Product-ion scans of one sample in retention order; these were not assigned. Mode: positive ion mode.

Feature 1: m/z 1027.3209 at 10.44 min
[355.070, 1.000]
[541.121, 0.854]
[371.103, 0.561]
[356.070, 0.433]
[429.086, 0.401]
[299.064, 0.385]
[359.029, 0.347]
[542.120, 0.329]
[167.057, 0.299]
[467.105, 0.273]
[543.119, 0.246]
[357.070, 0.238]
[615.138, 0.227]
[1023.212, 0.209]
[372.104, 0.202]
[430.086, 0.168]
[373.100, 0.142]
[239.095, 0.137]
[507.095, 0.135]
[360.031, 0.128]
[297.082, 0.124]
[223.060, 0.119]
[503.110, 0.107]
[300.067, 0.104]
[361.031, 0.098]
[508.091, 0.098]
[544.122, 0.098]
[240.098, 0.094]
[469.100, 0.092]
[582.115, 0.089]
[303.022, 0.086]
[1025.216, 0.083]
[433.074, 0.081]
[1024.210, 0.081]
[417.028, 0.078]
[301.064, 0.076]

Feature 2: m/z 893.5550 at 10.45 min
[539.240, 1.000]
[540.245, 0.437]
[615.253, 0.311]
[893.554, 0.218]
[616.258, 0.121]
[541.251, 0.100]
[583.229, 0.051]
[355.067, 0.033]
[359.028, 0.030]

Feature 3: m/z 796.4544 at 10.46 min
[294.907, 1.000]
[336.952, 0.530]
[379.000, 0.370]
[354.965, 0.368]
[397.011, 0.358]
[379.999, 0.261]
[439.058, 0.237]
[312.919, 0.201]
[295.904, 0.190]
[481.100, 0.165]
[355.963, 0.150]
[380.997, 0.114]
[296.900, 0.094]
[338.951, 0.087]
[356.964, 0.078]
[398.006, 0.074]
[464.094, 0.072]
[440.055, 0.067]
[423.040, 0.066]
[337.953, 0.063]
[463.091, 0.059]
[422.052, 0.058]
[421.043, 0.054]
[330.924, 0.048]
[314.914, 0.042]
[294.968, 0.038]
[576.513, 0.037]
[123.117, 0.037]
[399.000, 0.034]
[442.053, 0.034]
[297.901, 0.033]
[324.926, 0.032]
[365.988, 0.031]
[173.079, 0.030]

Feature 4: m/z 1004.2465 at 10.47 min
[355.070, 1.000]
[1004.245, 0.867]
[357.069, 0.758]
[356.071, 0.725]
[299.064, 0.572]
[371.102, 0.497]
[359.030, 0.424]
[431.086, 0.400]
[372.101, 0.378]
[373.100, 0.314]
[361.028, 0.311]
[430.092, 0.292]
[301.060, 0.267]
[358.069, 0.263]
[429.089, 0.247]
[360.029, 0.234]
[223.063, 0.224]
[300.063, 0.206]
[285.009, 0.183]
[375.081, 0.157]
[239.095, 0.156]
[447.117, 0.145]
[362.026, 0.140]
[432.085, 0.124]
[446.120, 0.124]
[374.102, 0.117]
[445.120, 0.109]
[224.064, 0.104]
[297.084, 0.102]
[287.010, 0.100]
[286.008, 0.094]
[225.050, 0.093]
[167.054, 0.091]
[433.086, 0.086]
[302.058, 0.085]
[417.037, 0.078]

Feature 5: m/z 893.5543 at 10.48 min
[539.242, 1.000]
[540.243, 0.384]
[893.557, 0.274]
[615.258, 0.271]
[616.261, 0.118]
[541.250, 0.077]
[583.231, 0.040]

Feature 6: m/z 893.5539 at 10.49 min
[539.240, 1.000]
[540.244, 0.345]
[615.259, 0.300]
[893.553, 0.265]
[616.263, 0.116]
[583.231, 0.047]
[541.244, 0.042]
[614.249, 0.031]

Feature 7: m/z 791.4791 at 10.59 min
[198.974, 1.000]
[791.481, 0.851]
[575.507, 0.596]
[576.499, 0.285]
[216.984, 0.193]
[437.202, 0.155]
[151.147, 0.121]
[789.457, 0.115]
[263.237, 0.108]
[313.275, 0.108]
[511.237, 0.086]
[513.258, 0.078]
[311.258, 0.077]
[577.503, 0.075]
[111.080, 0.065]
[133.104, 0.064]
[717.436, 0.063]
[573.481, 0.060]
[299.191, 0.059]
[325.202, 0.059]
[245.229, 0.057]
[239.097, 0.054]
[574.475, 0.054]
[489.251, 0.054]
[195.004, 0.052]
[136.122, 0.052]
[149.140, 0.052]
[283.262, 0.051]
[123.118, 0.049]
[176.993, 0.048]
[788.618, 0.048]
[337.264, 0.046]
[251.170, 0.045]
[595.230, 0.045]
[379.225, 0.044]
[599.493, 0.044]

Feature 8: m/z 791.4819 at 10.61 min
[198.973, 1.000]
[575.501, 0.628]
[791.481, 0.425]
[576.506, 0.215]
[216.984, 0.195]
[789.467, 0.138]
[313.273, 0.104]
[263.234, 0.098]
[337.271, 0.078]
[574.489, 0.071]
[511.255, 0.064]
[573.493, 0.059]
[513.252, 0.057]
[742.421, 0.052]
[489.264, 0.049]
[225.162, 0.048]
[196.015, 0.046]
[245.225, 0.046]
[773.468, 0.045]
[415.041, 0.044]
[121.100, 0.043]
[138.975, 0.041]
[319.258, 0.040]
[338.277, 0.040]
[177.171, 0.040]
[487.231, 0.039]
[223.062, 0.037]
[199.972, 0.036]
[363.167, 0.036]
[176.998, 0.035]
[237.084, 0.035]
[745.565, 0.035]
[242.285, 0.034]
[165.133, 0.034]
[155.007, 0.032]
[109.100, 0.032]

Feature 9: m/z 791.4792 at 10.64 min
[198.975, 1.000]
[575.503, 0.593]
[791.485, 0.390]
[576.503, 0.197]
[313.276, 0.177]
[216.987, 0.131]
[195.007, 0.119]
[573.481, 0.107]
[147.119, 0.073]
[325.210, 0.064]
[789.445, 0.064]
[513.266, 0.055]
[511.239, 0.054]
[165.165, 0.054]
[299.057, 0.054]
[301.211, 0.053]
[133.100, 0.047]
[370.083, 0.047]
[263.234, 0.045]
[355.072, 0.044]
[787.578, 0.042]
[515.278, 0.037]
[176.995, 0.036]
[337.280, 0.035]
[789.493, 0.035]
[221.234, 0.034]
[512.260, 0.032]
[577.508, 0.032]
[213.137, 0.031]
[185.082, 0.030]
[788.405, 0.030]

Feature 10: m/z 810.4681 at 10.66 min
[294.904, 1.000]
[336.952, 0.459]
[354.962, 0.317]
[368.982, 0.285]
[411.028, 0.277]
[378.998, 0.277]
[350.970, 0.254]
[295.909, 0.233]
[397.009, 0.207]
[393.018, 0.197]
[312.918, 0.177]
[296.904, 0.167]
[439.057, 0.148]
[369.980, 0.142]
[351.965, 0.129]
[379.999, 0.127]
[337.953, 0.126]
[453.076, 0.124]
[370.985, 0.118]
[477.109, 0.116]
[318.952, 0.101]
[313.919, 0.100]
[495.118, 0.095]
[398.011, 0.071]
[454.074, 0.065]
[423.057, 0.062]
[413.022, 0.061]
[330.927, 0.060]
[380.996, 0.060]
[481.118, 0.060]
[463.100, 0.059]
[394.004, 0.058]
[421.055, 0.056]
[395.007, 0.056]
[214.943, 0.054]
[331.926, 0.054]

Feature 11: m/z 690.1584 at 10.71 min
[361.027, 1.000]
[690.158, 0.847]
[360.027, 0.552]
[362.027, 0.512]
[239.095, 0.501]
[359.027, 0.486]
[167.055, 0.429]
[357.068, 0.429]
[225.043, 0.378]
[241.093, 0.363]
[240.094, 0.335]
[432.087, 0.310]
[431.087, 0.308]
[301.058, 0.257]
[358.068, 0.250]
[363.023, 0.245]
[227.040, 0.237]
[356.071, 0.233]
[226.043, 0.231]
[355.067, 0.196]
[430.087, 0.183]
[287.008, 0.164]
[168.058, 0.160]
[169.052, 0.155]
[299.061, 0.152]
[300.061, 0.139]
[343.012, 0.134]
[285.010, 0.129]
[433.081, 0.127]
[302.059, 0.120]
[359.060, 0.120]
[429.088, 0.095]
[242.093, 0.094]
[228.040, 0.093]
[420.993, 0.092]
[286.009, 0.092]

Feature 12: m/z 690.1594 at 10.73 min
[361.026, 1.000]
[690.158, 0.799]
[359.029, 0.566]
[360.027, 0.535]
[362.026, 0.510]
[239.096, 0.509]
[357.067, 0.461]
[241.092, 0.434]
[167.055, 0.433]
[225.043, 0.420]
[431.087, 0.319]
[432.086, 0.293]
[240.095, 0.286]
[358.066, 0.260]
[356.071, 0.251]
[227.040, 0.243]
[299.060, 0.233]
[355.070, 0.230]
[363.025, 0.227]
[226.044, 0.227]
[301.058, 0.208]
[430.089, 0.204]
[300.061, 0.166]
[287.008, 0.165]
[168.055, 0.156]
[343.014, 0.150]
[433.084, 0.146]
[285.010, 0.142]
[169.053, 0.136]
[302.060, 0.128]
[242.092, 0.123]
[149.045, 0.123]
[420.991, 0.121]
[429.087, 0.108]
[286.009, 0.106]
[421.992, 0.099]

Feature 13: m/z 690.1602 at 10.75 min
[361.027, 1.000]
[690.159, 0.871]
[362.026, 0.621]
[360.028, 0.529]
[239.095, 0.512]
[359.027, 0.484]
[357.067, 0.431]
[225.044, 0.379]
[432.086, 0.367]
[241.093, 0.364]
[431.086, 0.342]
[240.095, 0.340]
[167.055, 0.337]
[356.070, 0.309]
[358.069, 0.278]
[227.040, 0.250]
[363.026, 0.236]
[300.061, 0.211]
[301.061, 0.192]
[226.045, 0.191]
[430.090, 0.189]
[433.086, 0.185]
[355.068, 0.184]
[299.060, 0.177]
[285.009, 0.172]
[169.053, 0.172]
[343.015, 0.170]
[287.007, 0.170]
[168.055, 0.161]
[420.992, 0.129]
[302.059, 0.117]
[286.011, 0.111]
[359.063, 0.102]
[421.992, 0.100]
[341.018, 0.096]
[242.093, 0.094]

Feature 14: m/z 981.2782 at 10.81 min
[299.063, 1.000]
[239.094, 0.924]
[355.070, 0.694]
[429.088, 0.555]
[359.030, 0.541]
[503.107, 0.448]
[167.055, 0.426]
[225.041, 0.393]
[356.071, 0.318]
[357.071, 0.311]
[430.091, 0.270]
[416.039, 0.256]
[300.068, 0.228]
[240.096, 0.217]
[360.024, 0.215]
[281.048, 0.205]
[415.038, 0.203]
[301.061, 0.190]
[241.091, 0.162]
[295.103, 0.162]
[285.007, 0.152]
[504.101, 0.137]
[431.085, 0.117]
[361.025, 0.111]
[418.997, 0.109]
[221.085, 0.101]
[373.074, 0.094]
[344.983, 0.078]
[226.039, 0.078]
[447.103, 0.075]
[149.045, 0.073]
[369.127, 0.064]
[475.000, 0.060]
[149.065, 0.057]
[505.102, 0.056]
[346.974, 0.055]

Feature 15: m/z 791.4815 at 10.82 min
[198.974, 1.000]
[791.479, 0.394]
[575.503, 0.339]
[576.504, 0.219]
[216.987, 0.209]
[195.005, 0.107]
[789.448, 0.105]
[489.249, 0.087]
[199.980, 0.085]
[263.240, 0.077]
[573.484, 0.076]
[337.277, 0.059]
[285.008, 0.054]
[313.276, 0.051]
[123.120, 0.050]
[297.281, 0.048]
[193.029, 0.045]
[788.603, 0.044]
[230.046, 0.039]
[133.105, 0.038]
[173.130, 0.037]
[177.999, 0.036]
[124.034, 0.035]
[243.214, 0.035]
[293.090, 0.035]
[469.231, 0.035]
[479.353, 0.035]
[189.161, 0.034]
[276.123, 0.034]
[107.087, 0.033]
[319.275, 0.033]
[230.203, 0.033]
[742.455, 0.033]

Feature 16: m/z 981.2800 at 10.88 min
[299.061, 1.000]
[239.095, 0.941]
[355.070, 0.603]
[167.055, 0.406]
[225.044, 0.403]
[429.090, 0.401]
[359.028, 0.383]
[300.063, 0.303]
[356.071, 0.261]
[415.037, 0.259]
[360.027, 0.173]
[430.086, 0.165]
[301.055, 0.157]
[240.096, 0.150]
[226.044, 0.138]
[503.110, 0.122]
[281.050, 0.108]
[149.044, 0.103]
[416.035, 0.092]
[295.103, 0.090]
[285.010, 0.087]
[221.085, 0.086]
[361.025, 0.084]
[344.977, 0.082]
[431.088, 0.074]
[313.113, 0.071]
[373.080, 0.071]
[504.110, 0.067]
[418.992, 0.066]
[505.100, 0.063]
[303.021, 0.062]
[357.069, 0.060]
[227.040, 0.059]
[296.101, 0.056]
[369.122, 0.055]
[168.059, 0.054]

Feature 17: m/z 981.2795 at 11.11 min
[355.069, 1.000]
[299.062, 0.952]
[239.095, 0.887]
[359.026, 0.675]
[167.057, 0.580]
[225.044, 0.441]
[429.087, 0.423]
[240.096, 0.375]
[415.035, 0.291]
[357.068, 0.246]
[356.068, 0.245]
[300.062, 0.241]
[301.062, 0.194]
[431.081, 0.193]
[430.091, 0.191]
[281.049, 0.176]
[295.105, 0.163]
[503.104, 0.162]
[361.027, 0.152]
[418.997, 0.143]
[341.016, 0.141]
[360.029, 0.115]
[168.053, 0.108]
[416.038, 0.099]
[241.090, 0.092]
[285.013, 0.090]
[373.078, 0.086]
[504.101, 0.086]
[505.098, 0.078]
[222.084, 0.072]
[226.042, 0.068]
[474.998, 0.066]
[223.060, 0.066]
[370.129, 0.065]
[149.045, 0.063]
[287.003, 0.060]

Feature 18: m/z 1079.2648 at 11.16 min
[357.066, 1.000]
[1079.264, 1.000]
[355.072, 0.974]
[1077.272, 0.942]
[356.070, 0.942]
[372.104, 0.639]
[373.103, 0.621]
[299.064, 0.610]
[371.102, 0.588]
[358.069, 0.430]
[431.090, 0.411]
[359.031, 0.389]
[429.088, 0.386]
[430.090, 0.385]
[360.029, 0.356]
[300.065, 0.331]
[361.029, 0.254]
[447.119, 0.252]
[301.062, 0.233]
[445.121, 0.215]
[223.061, 0.205]
[285.006, 0.182]
[362.023, 0.181]
[375.087, 0.164]
[374.087, 0.149]
[302.060, 0.144]
[432.089, 0.133]
[446.116, 0.119]
[167.054, 0.117]
[239.094, 0.116]
[298.081, 0.114]
[433.087, 0.113]
[224.065, 0.106]
[240.097, 0.105]
[287.010, 0.096]
[415.034, 0.090]

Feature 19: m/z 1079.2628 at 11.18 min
[1079.260, 1.000]
[355.070, 0.958]
[356.070, 0.925]
[1077.259, 0.858]
[357.069, 0.811]
[373.098, 0.578]
[372.102, 0.489]
[371.100, 0.471]
[299.062, 0.405]
[358.070, 0.397]
[301.060, 0.374]
[431.087, 0.340]
[359.031, 0.334]
[361.026, 0.324]
[430.087, 0.295]
[300.060, 0.275]
[360.026, 0.261]
[429.090, 0.260]
[447.123, 0.257]
[446.120, 0.250]
[432.086, 0.231]
[359.066, 0.230]
[223.064, 0.223]
[445.120, 0.204]
[363.023, 0.201]
[374.094, 0.194]
[239.097, 0.193]
[285.009, 0.164]
[433.087, 0.148]
[375.087, 0.136]
[415.042, 0.135]
[167.055, 0.117]
[225.043, 0.102]
[362.034, 0.102]
[224.062, 0.102]
[286.012, 0.099]

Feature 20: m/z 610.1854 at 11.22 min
[355.069, 1.000]
[299.063, 0.854]
[239.095, 0.829]
[167.056, 0.634]
[356.075, 0.555]
[285.009, 0.535]
[303.023, 0.357]
[357.071, 0.310]
[418.993, 0.294]
[268.982, 0.192]
[241.095, 0.170]
[300.063, 0.168]
[415.033, 0.160]
[420.995, 0.155]
[286.015, 0.132]
[267.003, 0.127]
[149.042, 0.126]
[419.999, 0.126]
[225.044, 0.125]
[168.052, 0.105]
[281.051, 0.100]
[301.059, 0.100]
[344.977, 0.093]
[400.994, 0.090]
[358.073, 0.085]
[287.008, 0.081]
[361.033, 0.080]
[417.036, 0.080]
[402.986, 0.074]
[373.073, 0.068]
[221.087, 0.059]
[295.100, 0.059]
[283.035, 0.055]
[490.060, 0.053]
[240.096, 0.051]
[610.183, 0.049]

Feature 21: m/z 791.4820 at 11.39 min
[198.974, 1.000]
[575.500, 0.385]
[791.484, 0.372]
[325.211, 0.138]
[576.511, 0.124]
[489.254, 0.113]
[239.239, 0.096]
[313.267, 0.093]
[337.269, 0.079]
[511.235, 0.077]
[95.088, 0.065]
[146.981, 0.062]
[195.011, 0.062]
[186.073, 0.059]
[469.320, 0.059]
[486.198, 0.058]
[314.276, 0.057]
[789.457, 0.055]
[151.145, 0.053]
[437.204, 0.053]
[123.114, 0.052]
[173.014, 0.050]
[311.271, 0.050]
[299.053, 0.049]
[142.951, 0.049]
[490.269, 0.049]
[600.303, 0.048]
[380.237, 0.047]
[237.105, 0.046]
[256.176, 0.046]
[257.005, 0.046]
[263.176, 0.046]
[359.033, 0.045]
[513.012, 0.044]

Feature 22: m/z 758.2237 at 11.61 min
[299.062, 1.000]
[359.029, 0.549]
[239.095, 0.502]
[167.056, 0.363]
[225.043, 0.279]
[300.062, 0.270]
[415.038, 0.255]
[355.070, 0.246]
[429.089, 0.238]
[360.030, 0.206]
[344.978, 0.156]
[301.061, 0.156]
[281.053, 0.146]
[503.104, 0.137]
[416.041, 0.114]
[240.098, 0.114]
[430.090, 0.109]
[504.106, 0.095]
[149.044, 0.091]
[221.085, 0.088]
[285.008, 0.079]
[361.025, 0.077]
[341.016, 0.076]
[295.103, 0.057]
[357.066, 0.055]
[356.071, 0.053]
[418.999, 0.050]
[226.042, 0.046]
[431.091, 0.046]
[223.064, 0.043]
[147.069, 0.043]
[505.104, 0.042]
[373.082, 0.041]
[417.034, 0.039]
[241.091, 0.034]
[168.059, 0.032]

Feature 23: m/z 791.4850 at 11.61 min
[198.976, 1.000]
[791.482, 0.481]
[575.506, 0.298]
[187.037, 0.263]
[576.499, 0.147]
[216.982, 0.135]
[313.275, 0.131]
[573.482, 0.107]
[489.268, 0.105]
[239.231, 0.089]
[146.985, 0.077]
[263.237, 0.076]
[535.249, 0.072]
[175.153, 0.065]
[201.164, 0.061]
[225.042, 0.056]
[213.096, 0.055]
[789.493, 0.055]

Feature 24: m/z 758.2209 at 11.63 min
[299.062, 1.000]
[359.028, 0.544]
[239.095, 0.417]
[167.056, 0.377]
[355.070, 0.309]
[225.043, 0.274]
[415.037, 0.274]
[300.062, 0.255]
[429.089, 0.196]
[360.029, 0.174]
[281.051, 0.156]
[503.108, 0.151]
[301.059, 0.126]
[344.977, 0.116]
[361.027, 0.105]
[416.037, 0.104]
[356.070, 0.096]
[149.045, 0.094]
[341.017, 0.084]
[285.010, 0.083]
[221.084, 0.078]
[240.096, 0.077]
[430.089, 0.077]
[504.109, 0.074]
[417.034, 0.063]
[168.057, 0.057]
[357.068, 0.054]
[226.044, 0.050]
[431.086, 0.048]
[505.106, 0.040]
[295.103, 0.037]
[345.978, 0.037]
[282.051, 0.036]
[241.093, 0.033]
[475.004, 0.031]

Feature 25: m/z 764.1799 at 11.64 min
[299.061, 1.000]
[301.060, 0.964]
[300.062, 0.790]
[764.177, 0.704]
[361.027, 0.632]
[167.056, 0.617]
[359.028, 0.468]
[239.094, 0.466]
[360.029, 0.367]
[357.067, 0.331]
[225.043, 0.316]
[417.035, 0.295]
[240.096, 0.289]
[362.028, 0.284]
[302.059, 0.265]
[241.094, 0.249]
[168.056, 0.243]
[431.087, 0.232]
[169.053, 0.227]
[418.032, 0.207]
[149.044, 0.204]
[355.070, 0.200]
[227.041, 0.188]
[416.036, 0.178]
[281.051, 0.172]
[356.069, 0.170]
[432.089, 0.170]
[346.975, 0.154]
[505.105, 0.154]
[226.045, 0.148]
[430.089, 0.143]
[363.026, 0.137]
[506.104, 0.135]
[283.050, 0.123]
[358.067, 0.118]
[345.977, 0.110]

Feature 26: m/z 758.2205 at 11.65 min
[299.061, 1.000]
[359.028, 0.574]
[239.095, 0.433]
[167.055, 0.372]
[415.036, 0.296]
[355.070, 0.287]
[225.043, 0.254]
[300.062, 0.237]
[429.089, 0.181]
[360.028, 0.174]
[281.051, 0.161]
[301.060, 0.131]
[503.106, 0.128]
[344.977, 0.120]
[361.025, 0.105]
[416.037, 0.104]
[149.045, 0.101]
[240.096, 0.098]
[356.071, 0.092]
[341.018, 0.087]
[285.010, 0.079]
[221.085, 0.072]
[430.089, 0.072]
[417.034, 0.060]
[504.107, 0.057]
[357.067, 0.051]
[226.044, 0.048]
[168.056, 0.048]
[431.086, 0.046]
[505.105, 0.040]
[241.093, 0.037]
[345.976, 0.035]
[147.066, 0.035]
[282.051, 0.034]
[223.063, 0.033]
[418.997, 0.032]

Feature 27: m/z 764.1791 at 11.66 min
[299.062, 1.000]
[301.059, 0.787]
[300.062, 0.779]
[764.178, 0.774]
[239.095, 0.612]
[167.056, 0.602]
[361.026, 0.561]
[359.029, 0.405]
[357.069, 0.371]
[225.043, 0.368]
[241.092, 0.362]
[360.027, 0.342]
[302.061, 0.320]
[417.035, 0.306]
[431.087, 0.262]
[227.040, 0.262]
[240.095, 0.249]
[355.070, 0.229]
[169.052, 0.225]
[168.057, 0.224]
[505.101, 0.200]
[149.044, 0.191]
[356.069, 0.186]
[362.026, 0.184]
[226.045, 0.177]
[281.050, 0.176]
[416.037, 0.153]
[415.035, 0.152]
[432.084, 0.141]
[358.068, 0.140]
[363.023, 0.137]
[303.056, 0.134]
[418.039, 0.129]
[343.013, 0.129]
[346.974, 0.127]
[283.052, 0.119]

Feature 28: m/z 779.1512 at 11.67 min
[779.154, 1.000]
[427.261, 0.078]
[127.036, 0.070]
[347.290, 0.062]
[595.480, 0.053]
[325.279, 0.047]
[137.128, 0.047]

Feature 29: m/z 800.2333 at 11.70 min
[299.062, 1.000]
[359.029, 0.408]
[239.096, 0.373]
[167.057, 0.321]
[300.063, 0.297]
[225.045, 0.258]
[415.037, 0.246]
[355.068, 0.146]
[429.090, 0.141]
[360.029, 0.134]
[281.051, 0.132]
[503.110, 0.121]
[344.981, 0.106]
[361.030, 0.093]
[341.017, 0.091]
[285.009, 0.089]
[356.073, 0.087]
[301.061, 0.080]
[149.042, 0.079]
[430.089, 0.076]
[226.040, 0.074]
[168.051, 0.072]
[240.094, 0.070]
[504.110, 0.059]
[227.045, 0.056]
[283.042, 0.053]
[431.090, 0.050]
[433.042, 0.037]
[346.980, 0.037]
[303.019, 0.036]
[241.092, 0.036]
[417.051, 0.035]

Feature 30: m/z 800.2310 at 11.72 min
[299.063, 1.000]
[359.028, 0.592]
[167.057, 0.361]
[239.094, 0.347]
[300.061, 0.294]
[225.043, 0.283]
[355.069, 0.179]
[415.036, 0.170]
[301.062, 0.161]
[360.028, 0.131]
[168.057, 0.114]
[341.021, 0.108]
[281.051, 0.101]
[344.983, 0.093]
[429.087, 0.083]
[504.106, 0.083]
[356.068, 0.077]
[416.038, 0.074]
[149.045, 0.068]
[417.033, 0.067]
[430.089, 0.062]
[361.032, 0.056]
[223.071, 0.055]
[503.105, 0.053]
[362.025, 0.051]
[505.103, 0.038]
[241.097, 0.038]
[357.066, 0.037]
[431.090, 0.036]
[433.056, 0.035]
[240.100, 0.034]
[295.104, 0.034]
[343.010, 0.032]
[401.000, 0.032]
[373.093, 0.032]
[150.053, 0.032]

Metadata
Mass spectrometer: maXis
Study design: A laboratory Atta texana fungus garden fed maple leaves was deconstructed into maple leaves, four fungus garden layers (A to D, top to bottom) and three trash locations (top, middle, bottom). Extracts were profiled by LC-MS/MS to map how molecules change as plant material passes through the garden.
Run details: method: C18 reversed phase LC, maXis Q-TOF, ESI positive; run type: blank
Study: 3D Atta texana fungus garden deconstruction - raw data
